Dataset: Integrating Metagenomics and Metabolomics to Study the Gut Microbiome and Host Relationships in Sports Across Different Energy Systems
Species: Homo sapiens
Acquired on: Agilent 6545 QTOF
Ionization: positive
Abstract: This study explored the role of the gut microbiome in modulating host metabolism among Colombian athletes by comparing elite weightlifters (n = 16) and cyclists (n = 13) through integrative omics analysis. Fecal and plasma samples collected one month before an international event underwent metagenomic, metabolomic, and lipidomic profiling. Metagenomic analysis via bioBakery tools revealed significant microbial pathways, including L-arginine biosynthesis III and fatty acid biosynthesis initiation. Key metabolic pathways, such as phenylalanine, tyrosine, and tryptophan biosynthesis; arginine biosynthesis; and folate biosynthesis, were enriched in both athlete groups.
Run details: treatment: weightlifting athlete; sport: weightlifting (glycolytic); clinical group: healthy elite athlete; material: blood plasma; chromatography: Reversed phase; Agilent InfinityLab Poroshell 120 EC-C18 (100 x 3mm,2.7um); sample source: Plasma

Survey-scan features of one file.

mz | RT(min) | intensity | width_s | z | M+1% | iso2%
311.165 | 14.66 | 5.0e4 | 5 | 1 | 22 | -
135.044 | 14.66 | 9.4e3 | 5 | - | - | -
161.096 | 14.67 | 9.7e3 | 5 | - | - | -
310.311 | 14.69 | 8.7e3 | 6 | 1 | 31 | -
697.527 | 14.72 | 2.0e4 | 23 | 1 | 40 | 14
329.248 | 14.72 | 1.0e4 | 4 | - | - | -
675.545 | 14.74 | 1.4e5 | 31 | 1 | 42 | 10
782.629 | 14.74 | 4.1e4 | 16 | - | - | -
540.412 | 14.79 | 9.8e3 | 5 | 1 | 32 | -
313.274 | 14.81 | 2.1e4 | 4 | - | - | -
509.382 | 14.86 | 1.2e4 | 5 | 1 | 32 | -
250.086 | 14.87 | 9.6e3 | 4 | - | - | -
496.385 | 14.87 | 9.1e3 | 5 | - | - | -
368.426 | 14.89 | 1.0e5 | 7 | 1 | 28 | 4
282.280 | 14.89 | 2.2e4 | 4 | - | - | -
269.227 | 14.89 | 1.1e4 | 4 | - | - | -
552.403 | 14.91 | 1.7e4 | 6 | 1 | 31 | -
452.359 | 14.96 | 9.5e3 | 5 | 1 | 34 | -
305.248 | 14.96 | 9.2e3 | 4 | - | - | -
109.101 | 15.07 | 1.4e4 | 6 | - | - | -
331.285 | 15.07 | 1.1e4 | 5 | - | - | -
57.070 | 15.07 | 9.5e3 | 5 | - | - | -
313.275 | 15.09 | 6.7e4 | 5 | 1 | 21 | -
239.238 | 15.09 | 3.2e4 | 5 | 1 | 20 | -
353.267 | 15.09 | 2.1e4 | 5 | 1 | 23 | -
691.531 | 15.09 | 1.8e4 | 5 | 1 | 40 | -
257.249 | 15.09 | 1.7e4 | 5 | - | - | -
95.086 | 15.09 | 1.1e4 | 6 | - | - | -
376.320 | 15.10 | 1.5e4 | 4 | 1 | 29 | -
533.382 | 15.10 | 8.9e3 | 4 | 1 | 28 | -
804.553 | 15.14 | 1.3e5 | 5 | 1 | 51 | -
830.569 | 15.14 | 7.3e4 | 7 | 1 | 49 | -
832.584 | 15.14 | 6.6e4 | 6 | 1 | 44 | -
754.540 | 15.14 | 4.1e4 | 64 | 1 | 46 | -
337.168 | 15.14 | 2.3e4 | 4 | 1 | 24 | 43
697.527 | 15.14 | 2.1e4 | 5 | 1 | 44 | 13
816.590 | 15.14 | 1.8e4 | 6 | 1 | 64 | -
790.575 | 15.14 | 1.8e4 | 8 | 1 | 46 | -
778.538 | 15.14 | 1.7e4 | 5 | 1 | 48 | -
856.584 | 15.14 | 1.4e4 | 6 | 1 | 56 | -
820.527 | 15.14 | 1.3e4 | 6 | 1 | 48 | -
619.492 | 15.14 | 1.3e4 | 14 | 1 | 44 | -
776.521 | 15.14 | 1.1e4 | 6 | 1 | 50 | -
745.594 | 15.14 | 1.1e4 | 155 | - | - | -
535.399 | 15.14 | 1.0e4 | 8 | - | - | -
805.614 | 15.14 | 8.8e3 | 9 | - | - | -
782.571 | 15.15 | 4.8e5 | 93 | 1 | 45 | -
808.586 | 15.15 | 2.7e5 | 86 | 1 | 48 | -
834.602 | 15.15 | 6.8e4 | 103 | 1 | 51 | -
756.555 | 15.15 | 5.1e4 | 98 | 1 | 47 | -
732.555 | 15.15 | 3.7e4 | 78 | 1 | 49 | -
796.616 | 15.15 | 2.1e4 | 95 | - | - | -
754.574 | 15.17 | 1.1e4 | 34 | - | - | -
336.327 | 15.19 | 1.5e4 | 5 | 1 | 26 | -
672.526 | 15.27 | 9.6e3 | 5 | 1 | 47 | -
535.398 | 15.30 | 1.2e4 | 5 | 1 | 37 | -
628.501 | 15.32 | 1.4e4 | 5 | 1 | 36 | -
734.570 | 15.32 | 1.4e4 | 142 | - | - | -
509.382 | 15.33 | 9.7e3 | 4 | - | - | -
584.474 | 15.37 | 2.1e4 | 5 | 1 | 28 | -
704.524 | 15.40 | 1.4e4 | 49 | 1 | 44 | -
512.468 | 15.40 | 1.3e4 | 4 | 1 | 38 | -
540.448 | 15.42 | 2.7e4 | 4 | 1 | 31 | -
538.484 | 15.42 | 1.6e4 | 4 | 1 | 33 | -
496.421 | 15.45 | 2.3e4 | 5 | 1 | 32 | -
723.543 | 15.47 | 3.8e4 | 21 | 1 | 48 | -
732.608 | 15.47 | 1.1e4 | 95 | 1 | 40 | -
701.562 | 15.48 | 4.2e5 | 25 | 1 | 41 | -
836.615 | 15.50 | 1.9e4 | 164 | - | - | -
452.396 | 15.50 | 1.5e4 | 5 | 1 | 25 | -
371.102 | 15.52 | 2.0e4 | 4 | 1 | 37 | -
223.064 | 15.52 | 1.1e4 | 4 | - | - | -
391.343 | 15.52 | 1.0e4 | 5 | - | - | -
184.073 | 15.53 | 4.4e4 | 106 | - | - | -
703.634 | 15.55 | 3.9e4 | 17 | - | - | -
731.606 | 15.57 | 1.6e4 | 117 | - | - | -
703.577 | 15.58 | 3.9e5 | 45 | 1 | 41 | 9
371.102 | 15.60 | 1.7e4 | 4 | - | - | -
521.421 | 15.63 | 1.1e4 | 11 | 1 | 43 | -
787.661 | 15.71 | 1.2e4 | 6 | - | - | -
469.390 | 15.81 | 6.0e4 | 4 | 1 | 31 | -
433.369 | 15.81 | 1.6e4 | 5 | 1 | 36 | -
491.371 | 15.81 | 1.4e4 | 4 | 1 | 33 | -
415.358 | 15.81 | 9.1e3 | 4 | - | - | -
521.421 | 15.90 | 5.2e4 | 9 | 1 | 33 | 8
561.414 | 15.90 | 1.8e4 | 8 | 1 | 44 | -
503.410 | 15.90 | 1.3e4 | 7 | 1 | 36 | 14
780.554 | 15.91 | 6.7e5 | 6 | 1 | 46 | -
806.572 | 15.91 | 3.6e5 | 52 | 1 | 46 | -
828.553 | 15.91 | 6.4e4 | 6 | 1 | 53 | -
725.558 | 15.91 | 5.0e4 | 6 | 1 | 44 | -
796.585 | 15.91 | 1.7e4 | 7 | - | - | -
419.317 | 15.91 | 1.1e4 | 33 | - | - | -
801.552 | 15.91 | 1.0e4 | 7 | - | - | -
313.168 | 15.91 | 9.1e3 | 4 | - | - | -
802.545 | 15.91 | 9.1e3 | 7 | 1 | 67 | -
810.603 | 15.93 | 2.5e5 | 134 | - | - | -
406.330 | 15.93 | 6.0e4 | 8 | 1 | 29 | 6
338.343 | 15.95 | 5.1e5 | 10 | 1 | 24 | 4
384.348 | 15.95 | 1.4e4 | 9 | 1 | 26 | -
321.316 | 15.95 | 1.4e4 | 10 | 1 | 26 | -
422.304 | 15.95 | 8.7e3 | 10 | 1 | 24 | -
813.620 | 15.98 | 2.9e4 | 169 | - | - | -
811.667 | 15.98 | 2.9e4 | 145 | - | - | -
540.501 | 15.98 | 1.1e4 | 5 | 1 | 35 | -
563.429 | 15.99 | 2.3e4 | 4 | 1 | 40 | -
281.248 | 15.99 | 1.7e4 | 5 | 1 | 21 | -
474.314 | 15.99 | 9.5e3 | 3 | - | - | -
612.558 | 16.03 | 1.5e4 | 5 | 1 | 36 | -
811.606 | 16.09 | 1.2e5 | 130 | 1 | 60 | -
577.484 | 16.09 | 2.6e4 | 6 | 1 | 47 | -
469.390 | 16.09 | 1.5e4 | 5 | 1 | 37 | -
784.646 | 16.11 | 4.3e4 | 45 | - | - | -
696.652 | 16.11 | 1.2e4 | 20 | 1 | 46 | 15
822.542 | 16.11 | 1.2e4 | 11 | 1 | 55 | -
809.649 | 16.11 | 1.1e4 | 80 | - | - | -
766.536 | 16.11 | 1.0e4 | 38 | 1 | 62 | -
814.569 | 16.11 | 1.0e4 | 5 | 1 | 49 | -
828.606 | 16.11 | 8.7e3 | 12 | - | - | -
780.555 | 16.13 | 8.6e5 | 5 | 1 | 47 | -
796.528 | 16.13 | 7.9e4 | 8 | 1 | 45 | -
832.585 | 16.13 | 7.7e4 | 6 | 1 | 47 | -
828.554 | 16.13 | 5.5e4 | 5 | 1 | 51 | -
792.589 | 16.13 | 3.5e4 | 81 | 1 | 53 | -
796.620 | 16.13 | 2.5e4 | 14 | 1 | 47 | 20
796.585 | 16.13 | 2.3e4 | 14 | 1 | 47 | -
816.590 | 16.13 | 1.2e4 | 6 | 1 | 58 | -
339.184 | 16.13 | 1.1e4 | 5 | - | - | -
802.538 | 16.13 | 1.0e4 | 6 | - | - | -
727.575 | 16.13 | 9.6e3 | 42 | - | - | -
758.577 | 16.14 | 1.5e6 | 122 | - | - | -
792.557 | 16.14 | 2.9e4 | 21 | 1 | 51 | -
744.556 | 16.14 | 2.5e4 | 55 | - | - | -
759.577 | 16.16 | 1.2e6 | 112 | - | - | -
812.670 | 16.19 | 1.8e4 | 158 | 1 | 72 | -
745.559 | 16.23 | 1.2e4 | 54 | - | - | -
758.671 | 16.24 | 1.7e5 | 43 | - | - | -
281.248 | 16.24 | 2.3e4 | 4 | 1 | 27 | -
563.429 | 16.24 | 1.7e4 | 5 | 1 | 39 | -
310.311 | 16.26 | 3.4e4 | 5 | 1 | 21 | -
381.301 | 16.26 | 1.1e4 | 5 | - | - | -
623.454 | 16.26 | 9.4e3 | 5 | 2 | 75 | -
518.370 | 16.28 | 1.4e4 | 5 | 1 | 33 | -
601.441 | 16.29 | 1.7e4 | 5 | 2 | 64 | -
612.165 | 16.31 | 9.6e3 | 6 | - | - | -
575.468 | 16.32 | 9.3e3 | 5 | - | - | -
579.428 | 16.34 | 2.1e4 | 5 | 2 | 61 | -
666.641 | 16.34 | 1.0e4 | 16 | 1 | 45 | 17
557.414 | 16.39 | 1.8e4 | 6 | 2 | 79 | -
535.400 | 16.44 | 1.5e4 | 6 | 2 | 59 | -
494.567 | 16.46 | 1.3e4 | 6 | 1 | 41 | -
612.164 | 16.47 | 1.3e4 | 9 | - | - | -
730.540 | 16.49 | 8.5e4 | 48 | 1 | 43 | -
513.388 | 16.49 | 1.1e4 | 6 | 2 | 50 | -
336.327 | 16.51 | 1.8e4 | 5 | 1 | 26 | -
647.513 | 16.51 | 1.2e4 | 14 | 1 | 46 | -
495.405 | 16.51 | 9.4e3 | 5 | 1 | 34 | -
640.589 | 16.52 | 6.5e4 | 5 | 1 | 46 | 12
406.330 | 16.52 | 1.2e4 | 7 | 1 | 37 | -
341.306 | 16.52 | 1.0e4 | 5 | - | - | -
752.522 | 16.52 | 9.8e3 | 31 | 1 | 49 | -
577.483 | 16.54 | 1.5e4 | 5 | 1 | 44 | -
340.358 | 16.54 | 1.5e4 | 8 | 1 | 30 | -
760.586 | 16.56 | 7.4e5 | 116 | 1 | 35 | -
763.595 | 16.56 | 1.3e4 | 117 | - | - | -
666.605 | 16.57 | 1.5e4 | 7 | 1 | 48 | -
610.579 | 16.59 | 2.3e4 | 4 | 1 | 44 | 12
531.409 | 16.59 | 2.0e4 | 13 | 1 | 38 | -
563.429 | 16.59 | 1.9e4 | 4 | 1 | 38 | -
484.343 | 16.61 | 1.0e4 | 4 | 1 | 47 | -
628.195 | 16.62 | 1.9e4 | 3 | 1 | 58 | 42
416.353 | 16.62 | 1.5e4 | 5 | 1 | 30 | -
371.102 | 16.62 | 1.3e4 | 4 | - | - | -
876.663 | 16.62 | 9.1e3 | 5 | 1 | 47 | -
636.594 | 16.64 | 1.1e4 | 8 | 1 | 52 | 17
366.374 | 16.67 | 1.8e4 | 7 | 1 | 29 | -
832.634 | 16.67 | 1.5e4 | 6 | 1 | 56 | -
789.618 | 16.72 | 2.5e4 | 106 | - | - | -
744.580 | 16.75 | 2.7e4 | 6 | - | - | -
746.570 | 16.75 | 1.2e4 | 108 | - | - | -
577.484 | 16.77 | 2.4e4 | 5 | - | - | -
760.649 | 16.79 | 7.5e4 | 149 | - | - | -
762.593 | 16.79 | 6.3e4 | 114 | - | - | -
700.558 | 16.80 | 1.6e4 | 4 | - | - | -
568.429 | 16.82 | 5.9e4 | 4 | 1 | 44 | 13
656.532 | 16.85 | 2.1e4 | 5 | 1 | 36 | -
664.459 | 16.89 | 1.1e5 | 26 | 1 | 24 | 5
612.507 | 16.89 | 2.6e4 | 5 | 1 | 41 | -
764.541 | 16.89 | 2.0e4 | 28 | - | - | -
270.316 | 16.89 | 1.3e4 | 169 | - | - | -
820.619 | 16.89 | 1.2e4 | 135 | - | - | -
814.625 | 16.89 | 1.2e4 | 158 | 1 | 34 | -
680.482 | 16.90 | 3.1e4 | 27 | 1 | 49 | -
407.389 | 16.90 | 1.9e4 | 4 | 1 | 27 | -
465.392 | 16.90 | 8.9e3 | 4 | - | - | -
281.248 | 16.90 | 8.6e3 | 9 | - | - | -
568.480 | 16.92 | 3.0e4 | 5 | 1 | 36 | 9
663.456 | 16.94 | 2.5e5 | 25 | - | - | -
765.544 | 16.94 | 1.0e4 | 33 | - | - | -
685.437 | 16.94 | 9.9e3 | 25 | 1 | 53 | -
